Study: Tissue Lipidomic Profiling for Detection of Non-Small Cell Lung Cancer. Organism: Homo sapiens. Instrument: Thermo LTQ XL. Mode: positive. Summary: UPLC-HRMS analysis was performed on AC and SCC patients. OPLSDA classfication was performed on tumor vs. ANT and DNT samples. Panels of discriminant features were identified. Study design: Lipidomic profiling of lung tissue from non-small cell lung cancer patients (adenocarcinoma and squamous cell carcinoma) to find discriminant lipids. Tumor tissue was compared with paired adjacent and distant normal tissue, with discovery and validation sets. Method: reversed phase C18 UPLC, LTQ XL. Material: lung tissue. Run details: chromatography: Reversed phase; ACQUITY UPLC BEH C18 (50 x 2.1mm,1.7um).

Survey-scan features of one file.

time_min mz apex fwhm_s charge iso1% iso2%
13.54 761.653 9.7e4 19 1 42 -
13.54 289.227 7.2e4 98 - - -
13.56 121.122 1.9e5 19 - - -
13.56 799.603 2.7e4 29 1 29 -
13.61 798.599 7.0e4 22 - - -
13.62 876.682 1.1e5 15 - - -
13.62 804.589 4.4e4 15 1 61 -
13.62 840.570 1.9e4 9 - - -
13.64 116.143 2.9e4 45 - - -
13.65 620.560 1.0e5 20 - - -
13.67 674.607 2.8e4 18 1 39 -
13.70 806.604 5.9e4 15 1 44 11
13.70 621.563 3.4e4 19 - - -
13.71 802.571 9.4e4 14 1 45 -
13.71 714.602 2.9e4 12 1 47 -
13.71 774.625 2.3e4 10 - - -
13.75 822.636 1.8e5 12 1 38 -
13.76 778.621 2.4e4 15 - - -
13.78 121.122 2.2e5 12 - - -
13.78 870.620 1.0e5 19 1 44 14
13.78 868.604 7.2e4 14 1 50 -
13.78 338.341 5.9e4 95 - - -
13.78 197.154 2.1e4 6 - - -
13.81 780.628 2.8e4 4 - - -
13.81 780.553 2.5e4 12 - - -
13.82 598.575 1.9e4 21 - - -
13.84 632.596 3.0e4 13 1 45 -
13.87 228.196 2.9e4 92 - - -
13.89 840.647 2.3e5 18 1 39 10
13.89 1354.893 1.8e5 10 1 72 29
13.89 1337.865 1.4e5 16 1 69 28
13.89 197.151 2.1e4 7 - - -
13.90 1359.845 2.9e4 9 1 89 36
13.92 329.288 2.3e4 98 - - -
13.93 197.157 2.4e4 5 - - -
13.95 805.678 7.4e4 12 1 43 12
13.95 614.571 3.1e4 10 1 46 -
13.95 356.315 1.9e4 44 - - -
13.95 799.648 1.9e4 9 - - -
13.96 825.682 1.8e5 14 1 41 11
13.98 197.160 2.9e4 8 - - -
13.98 672.591 2.4e4 31 - - -
13.98 780.613 2.1e4 6 - - -
13.99 328.285 1.8e5 103 - - -
13.99 662.536 3.2e4 11 - - -
13.99 630.546 2.9e4 9 1 32 -
13.99 790.632 2.4e4 15 - - -
13.99 384.355 2.1e4 10 - - -
14.01 662.591 5.9e4 11 1 41 -
14.01 662.552 5.3e4 10 1 46 -
14.01 591.495 3.6e4 10 1 30 -
14.01 662.609 2.9e4 11 1 47 -
14.01 686.572 2.8e4 9 - - -
14.02 705.581 3.4e4 9 - - -
14.02 1236.032 2.4e4 8 1 67 -
14.02 663.548 2.3e4 12 - - -
14.02 704.618 2.1e4 11 1 58 -
14.02 1257.064 2.1e4 9 1 66 -
14.02 1312.064 2.0e4 9 1 82 -
14.04 706.578 1.6e5 9 1 36 -
14.04 683.500 5.4e4 10 1 39 -
14.04 1311.848 4.6e4 11 1 82 47
14.04 828.645 2.9e4 39 - - -
14.04 1307.111 2.5e4 7 1 86 59
14.04 850.717 1.9e4 12 - - -
14.04 598.576 1.8e4 25 - - -
14.05 829.678 1.8e5 14 1 42 -
14.05 1328.876 5.7e4 8 1 71 21
14.05 798.635 4.1e4 35 1 55 -
14.05 1186.016 3.6e4 10 - - -
14.05 386.353 2.9e4 46 - - -
14.05 199.078 2.1e4 8 - - -
14.05 734.608 1.8e4 12 - - -
14.07 1181.061 4.1e4 10 1 60 27
14.07 1262.047 3.5e4 10 1 99 -
14.07 1257.094 3.4e4 9 1 75 64
14.07 824.612 3.0e4 4 - - -
14.07 1233.087 2.8e4 11 1 71 56
14.07 197.157 2.6e4 9 - - -
14.07 655.566 2.3e4 8 - - -
14.07 740.619 1.9e4 13 1 59 -
14.08 712.588 7.1e4 10 1 38 -
14.08 827.658 4.0e4 5 - - -
14.08 1233.069 3.6e4 9 1 73 43
14.08 1283.087 3.6e4 9 1 90 -
14.08 716.618 1.8e4 14 - - -
14.10 640.587 1.4e5 10 1 36 7
14.10 656.563 9.0e4 10 1 39 -
14.10 1207.078 5.4e4 8 1 87 43
14.10 1212.032 4.8e4 8 1 76 47
14.10 698.608 3.7e4 10 1 44 -
14.10 800.688 3.4e4 7 - - -
14.10 1187.020 2.6e4 12 - - -
14.10 799.638 1.9e4 10 - - -
14.11 617.510 1.1e5 9 1 36 -
14.11 876.717 3.6e4 11 1 77 -
14.11 748.648 3.0e4 6 - - -
14.11 633.484 2.5e4 9 - - -
14.11 916.676 2.0e4 8 - - -
14.13 824.626 3.8e4 10 1 63 -
14.13 876.730 2.6e4 12 1 58 -
14.13 774.614 2.4e4 14 1 57 -
14.13 876.634 2.0e4 14 - - -
14.14 1251.827 6.6e4 8 1 64 30
14.14 898.663 2.0e4 12 - - -
14.16 902.698 1.0e5 12 1 57 -
14.16 1238.047 2.1e4 18 1 107 -
14.16 796.618 1.9e4 21 - - -
14.16 1259.082 1.8e4 10 1 79 -
14.19 552.570 4.6e4 8 1 30 -
14.19 876.650 2.8e4 13 1 56 -
14.20 624.628 8.6e4 9 1 36 -
14.20 406.328 5.3e4 38 - - -
14.20 1146.323 4.0e4 7 1 76 98
14.20 836.613 2.2e4 11 1 50 -
14.22 392.287 4.7e4 40 - - -
14.22 803.661 4.7e4 17 1 35 -
14.22 622.575 1.9e4 16 - - -
14.23 761.588 9.0e4 59 1 18 -
14.23 1204.774 6.1e4 12 1 88 32
14.25 1134.786 1.9e5 7 1 55 21
14.25 786.601 8.7e4 69 - - -
14.25 810.599 7.5e4 15 1 45 -
14.25 752.556 4.1e4 11 1 40 -
14.26 798.599 7.7e4 13 1 49 -
14.26 824.614 6.4e4 8 1 51 13
14.26 1151.812 4.2e4 8 1 79 36
14.26 1460.138 2.8e4 7 1 76 49
14.26 654.565 2.2e4 8 - - -
14.28 896.634 2.7e4 7 - - -
14.29 692.618 3.3e4 6 1 27 -
14.29 1264.066 2.2e4 7 - - -
14.31 643.526 1.8e5 6 1 32 -
14.31 630.618 1.7e5 5 1 38 -
14.31 682.577 1.1e5 6 1 39 -
14.31 738.604 4.6e4 6 1 46 -
14.31 858.619 3.5e4 6 1 58 -
14.31 1264.062 2.5e4 7 - - -
14.31 766.633 2.4e4 5 1 69 -
14.31 724.624 2.2e4 7 1 70 -
14.31 681.581 2.0e4 5 - - -
14.31 1285.105 2.0e4 7 1 97 -
14.31 676.586 2.0e4 5 1 42 -
14.31 680.617 2.0e4 5 1 65 -
14.32 870.619 9.6e4 6 1 36 10
14.32 1108.768 5.6e4 5 1 77 22
14.32 659.500 4.6e4 5 - - -
14.32 675.675 2.0e4 5 - - -
14.34 638.594 3.4e4 6 - - -
14.35 826.686 3.8e4 3 - - -
14.35 568.565 2.1e4 14 - - -
14.35 801.692 1.9e4 9 1 54 -
14.37 762.636 6.4e4 10 1 59 -
14.37 824.668 3.8e4 4 - - -
14.37 1456.202 2.7e4 13 1 73 -
14.37 670.575 2.3e4 6 - - -
14.38 813.581 9.6e4 12 1 56 -
14.38 813.903 4.6e4 11 1 73 -
14.38 815.742 3.8e4 11 1 44 -
14.38 698.254 2.8e4 12 - - -
14.40 839.678 1.5e5 6 1 44 14
14.40 814.792 6.9e4 11 - - -
14.40 1281.838 5.3e4 9 1 70 33
14.40 814.520 4.0e4 5 3 108 -
14.40 813.359 3.7e4 3 2 143 -
14.40 813.378 3.7e4 8 2 114 -
14.40 881.725 3.4e4 11 1 58 -
14.40 199.077 3.3e4 7 - - -
14.40 813.245 2.9e4 7 - - -
14.40 813.343 2.8e4 16 - - -
14.40 815.031 2.5e4 13 - - -
14.40 813.305 2.4e4 13 - - -
14.40 814.488 1.9e4 17 3 186 -
14.41 203.424 9.7e4 15 2 19 -
14.41 180.821 8.4e4 4 - - -
14.41 180.710 8.0e4 4 - - -
14.41 732.591 7.7e4 6 1 62 -
14.41 203.549 6.3e4 8 - - -
14.41 197.153 5.6e4 4 - - -
14.41 814.818 4.7e4 8 - - -
14.41 199.080 4.5e4 4 - - -
14.41 203.674 4.3e4 16 - - -
14.41 813.367 3.6e4 7 2 151 -
14.41 813.392 3.4e4 4 2 140 -
14.41 814.548 2.9e4 7 3 93 -
14.41 813.975 2.8e4 13 2 81 -
14.41 813.332 2.8e4 14 - - -
14.41 1231.009 2.7e4 6 2 106 -
14.41 813.290 2.7e4 6 1 45 -
14.41 814.541 2.3e4 13 3 142 -
14.41 814.090 2.2e4 11 - - -
14.41 813.271 2.1e4 6 - - -
14.41 813.103 2.0e4 6 3 164 -
14.41 813.253 2.0e4 15 1 77 -
14.41 813.217 2.0e4 14 - - -
14.41 814.115 2.0e4 4 1 61 -
14.41 813.193 2.0e4 11 - - -
14.41 622.603 2.0e4 6 - - -
14.41 180.932 1.9e4 5 - - -
14.41 816.158 1.9e4 4 - - -
14.41 813.201 1.9e4 14 - - -
14.41 897.636 1.8e4 4 - - -
14.43 814.620 1.0e5 5 1 25 23
14.43 813.438 5.0e4 6 3 186 -
14.43 813.956 4.2e4 9 2 65 -
14.43 817.708 4.2e4 11 - - -
14.43 813.407 4.1e4 9 2 81 -
14.43 814.530 3.6e4 10 3 99 -
14.43 813.930 3.5e4 7 1 79 70
14.43 814.947 3.1e4 6 1 55 -
14.43 796.314 2.8e4 19 - - -
14.43 814.914 2.6e4 12 - - -
14.43 814.073 2.6e4 8 1 76 -
14.43 813.227 2.4e4 12 - - -
14.43 813.263 2.3e4 11 1 67 80
14.43 813.074 2.1e4 9 3 170 -
14.43 813.166 2.1e4 6 - - -
14.43 814.000 2.0e4 12 - - -
14.43 817.067 2.0e4 13 3 87 -
14.43 832.653 2.0e4 6 - - -
14.43 806.989 1.9e4 11 - - -
14.44 813.629 2.3e5 13 1 51 11
14.44 813.755 2.1e5 10 1 38 18
14.44 813.740 1.8e5 17 1 72 52
14.44 813.602 1.2e5 9 - - -
14.44 813.780 1.2e5 10 1 57 20
14.44 814.739 1.0e5 17 - - -
14.44 273.487 3.8e4 12 - - -
14.44 813.992 3.6e4 8 1 55 -
14.44 813.324 3.1e4 9 1 45 -
14.44 813.428 2.7e4 14 2 122 -
14.44 814.992 2.6e4 7 - - -
14.44 852.642 2.6e4 6 - - -
14.44 814.972 2.4e4 8 - - -
14.44 813.236 2.2e4 10 - - -
14.44 476.327 2.1e4 6 - - -
14.44 813.132 1.9e4 9 - - -
14.44 815.100 1.8e4 5 - - -
14.46 813.621 2.1e5 11 1 54 12
14.46 814.647 2.0e5 11 1 41 -
14.46 663.453 7.6e4 16 1 66 -
14.46 813.920 4.0e4 11 1 68 -
14.46 813.391 3.7e4 6 2 127 -
14.46 813.183 3.5e4 6 - - -
14.46 199.083 3.1e4 15 - - -
14.46 814.016 2.7e4 13 - - -
14.46 814.053 2.3e4 10 2 111 -
14.46 618.599 2.1e4 6 - - -
14.46 816.052 1.9e4 8 3 149 -
14.47 594.581 2.3e5 8 1 38 7
14.47 197.158 5.7e4 9 - - -
14.47 1460.291 3.6e4 8 1 47 -
14.47 1482.271 2.7e4 8 - - -
14.47 813.964 2.6e4 11 2 104 -
14.47 814.361 2.3e4 11 - - -
14.47 814.060 2.3e4 11 - - -
14.47 815.066 2.3e4 7 - - -
14.49 817.667 6.4e4 17 - - -
14.49 283.735 5.5e4 14 - - -
14.49 629.605 3.6e4 4 - - -
14.49 200.132 2.2e4 9 - - -
14.49 197.171 1.9e4 8 - - -
14.50 788.707 8.5e4 11 1 19 -
14.50 918.692 7.8e4 11 1 54 20
14.50 196.920 3.4e4 11 - - -
14.52 866.661 1.9e5 9 1 55 -
14.52 813.613 1.3e5 16 1 53 -
14.52 809.651 8.8e4 13 1 54 17
14.52 946.716 7.9e4 8 1 64 23
14.52 864.681 5.9e4 9 - - -
14.52 1459.289 3.7e4 9 - - -
14.52 819.690 3.6e4 8 - - -
14.52 199.085 2.9e4 11 - - -
14.52 1433.271 2.1e4 6 1 82 -
14.52 818.696 2.0e4 11 - - -
14.52 689.635 2.0e4 13 - - -
14.52 812.675 1.9e4 12 - - -
14.53 787.750 4.2e4 8 1 62 -
14.53 787.574 2.8e4 9 - - -
14.53 1481.271 2.7e4 9 - - -
14.53 787.550 2.2e4 11 - - -
14.54 628.605 3.0e4 8 - - -
14.54 790.653 3.0e4 5 - - -
14.54 646.632 2.1e4 8 - - -
14.54 789.649 1.9e4 13 - - -
14.54 1456.251 1.9e4 5 - - -
14.56 628.600 5.6e4 17 - - -
14.56 813.592 4.4e4 6 - - -
14.56 912.704 4.2e4 11 1 67 -
14.56 813.497 2.8e4 8 - - -
14.56 787.771 2.8e4 13 - - -
14.56 865.683 2.7e4 11 - - -
14.56 896.711 2.5e4 11 1 71 -
14.56 704.581 2.3e4 7 - - -
14.56 813.367 2.2e4 5 - - -
14.56 692.673 2.2e4 19 - - -
14.56 858.618 2.0e4 8 - - -
14.57 814.636 6.2e4 5 1 26 -
14.57 787.623 5.5e4 5 - - -
14.57 199.080 2.6e4 9 - - -
14.57 771.638 2.4e4 10 1 71 -
14.59 814.747 6.9e4 7 - - -
14.59 1282.871 6.3e4 10 1 85 30
14.59 838.665 5.3e4 9 - - -
14.59 812.615 2.2e4 20 - - -
14.60 813.780 5.9e4 4 - - -
14.60 691.670 4.8e4 17 - - -
14.60 626.571 2.9e4 10 1 46 -
14.60 736.575 2.5e4 35 - - -
14.62 649.595 9.2e4 10 1 18 -
14.63 850.630 9.7e4 9 1 63 -
14.63 813.626 6.2e4 5 - - -
14.63 792.670 3.8e4 13 1 58 -
14.63 788.703 3.2e4 8 - - -
14.65 672.592 1.1e5 13 1 32 -
14.65 758.569 6.4e4 46 - - -
14.65 744.591 4.6e4 12 1 53 -
14.65 782.570 4.6e4 28 1 49 -
14.65 197.148 3.9e4 6 - - -
14.65 668.593 3.3e4 10 1 56 -
14.65 748.584 3.1e4 8 1 55 -
14.65 508.544 2.6e4 10 - - -
14.65 672.627 2.5e4 11 1 49 -
14.66 832.661 5.1e4 11 1 45 -
14.68 764.639 3.7e4 39 - - -
14.68 721.644 2.0e4 30 - - -
14.69 698.607 5.6e4 11 1 41 -
14.69 860.270 2.6e4 5 - - -
14.69 740.638 2.0e4 13 1 54 -
14.71 646.577 1.3e5 8 1 46 -
14.71 716.617 3.6e4 15 1 50 -
14.71 759.572 3.4e4 32 - - -
14.71 732.553 3.0e4 21 - - -
14.71 709.514 2.6e4 30 - - -
14.71 794.605 2.5e4 11 - - -
14.72 826.631 8.7e4 10 1 49 -
14.72 1220.341 4.7e4 6 1 99 94
14.72 837.680 4.2e4 11 1 55 -
14.72 815.735 3.3e4 4 1 48 -
14.72 836.679 2.9e4 4 - - -
14.74 894.693 1.5e5 9 1 46 13
14.74 718.633 9.4e4 7 1 41 -
14.74 1206.790 4.1e4 10 1 63 -
14.74 593.597 3.9e4 10 1 47 -
14.74 766.655 3.4e4 13 - - -
14.74 806.647 2.8e4 8 1 39 -
14.74 820.604 2.0e4 6 - - -
14.74 1122.782 1.9e4 6 1 46 -
14.75 788.618 7.2e4 43 1 59 -
14.75 800.652 6.6e4 9 - - -
14.75 898.650 4.8e4 8 1 41 -
14.75 858.634 3.8e4 8 1 56 -
14.75 695.557 3.5e4 8 1 55 -
14.75 815.663 3.2e4 9 - - -
14.75 827.677 2.8e4 8 - - -
14.75 789.700 2.8e4 5 - - -
14.77 648.628 1.2e5 7 1 37 -
14.77 896.636 8.1e4 6 1 52 -
14.77 830.660 5.7e4 25 1 55 -
14.77 787.603 3.8e4 24 - - -
14.77 868.601 3.5e4 7 1 58 -
14.77 703.573 2.3e4 13 - - -
14.78 666.639 1.7e5 6 1 37 8
14.78 708.510 4.1e4 33 - - -
14.78 596.597 3.4e4 17 1 42 -
14.78 197.155 3.3e4 12 - - -
14.78 856.677 2.8e4 17 1 44 -
14.78 767.659 1.8e4 12 - - -
14.80 674.608 1.9e5 7 1 38 -
14.80 804.647 1.8e4 17 1 65 -
14.80 832.619 1.8e4 6 - - -
14.81 850.667 1.5e5 8 1 49 -
14.81 640.622 3.0e4 14 1 51 -
14.83 700.623 2.9e4 17 - - -
14.83 859.725 2.0e4 7 - - -
14.84 608.597 1.2e5 7 1 29 6
14.84 660.628 6.7e4 8 1 42 -
14.84 828.728 2.2e4 4 - - -
14.86 900.679 6.4e4 8 1 57 -
14.86 664.622 4.1e4 11 1 50 -
14.86 1361.861 3.2e4 11 1 75 34
14.86 802.643 3.0e4 8 - - -
14.86 802.636 1.9e4 7 - - -
14.87 833.710 2.1e5 8 1 42 11
14.87 1356.908 1.6e5 9 1 65 27
14.87 823.665 8.9e4 9 1 55 -
14.87 960.731 3.9e4 9 1 54 -
14.87 199.086 2.2e4 9 - - -
14.87 780.633 2.1e4 19 - - -
14.89 1339.880 1.4e5 10 1 80 34
14.89 598.576 7.2e4 14 1 39 -
14.89 878.730 5.4e4 10 1 53 -
14.89 802.714 4.8e4 9 - - -
14.89 878.665 3.9e4 10 1 75 50
14.89 579.534 3.0e4 9 - - -
14.89 816.722 2.3e4 4 - - -
14.89 100.525 2.2e4 8 - - -
14.89 656.593 2.0e4 13 - - -
14.89 802.724 2.0e4 9 - - -
14.90 804.675 9.2e4 10 1 20 -
